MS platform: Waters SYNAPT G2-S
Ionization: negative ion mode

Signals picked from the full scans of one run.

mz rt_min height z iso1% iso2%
268.038 7.51 2.0e3 - - -
437.220 7.51 1.1e3 - - -
386.164 7.51 8.4e2 - - -
317.106 7.51 8.1e2 - - -
416.210 7.51 6.1e2 - - -
277.109 7.51 5.8e2 - - -
353.233 7.51 5.1e2 - - -
311.133 7.51 4.9e2 - - -
469.168 7.51 3.7e2 - - -
409.187 7.59 2.5e3 - - -
309.171 7.59 1.8e3 - - -
395.207 7.59 1.7e3 1 19 -
435.206 7.59 1.3e3 - - -
447.238 7.59 9.5e2 - - -
283.137 7.59 5.7e2 - - -
405.191 7.65 1.9e3 - - -
593.274 7.65 1.2e3 1 38 -
403.175 7.65 9.1e2 - - -
361.078 7.65 7.8e2 - - -
320.037 7.65 5.7e2 - - -
807.380 7.65 5.5e2 1 44 -
333.206 7.65 3.9e2 - - -
831.370 7.65 3.1e2 - - -
433.236 7.73 1.9e3 1 45 -
349.167 7.73 1.5e3 - - -
414.157 7.73 1.3e3 - - -
309.207 7.73 1.2e3 - - -
555.044 7.73 9.9e2 - - -
243.196 7.73 9.7e2 - - -
124.007 7.73 9.5e2 - - -
313.147 7.73 8.8e2 - - -
359.208 7.73 6.7e2 - - -
445.183 7.73 4.1e2 - - -
551.047 7.79 2.2e3 1 25 -
372.185 7.79 2.1e3 1 26 -
375.182 7.79 1.4e3 - - -
293.179 7.79 1.2e3 - - -
247.134 7.79 1.1e3 - - -
724.262 7.79 7.7e2 1 55 -
778.368 7.79 6.6e2 - - -
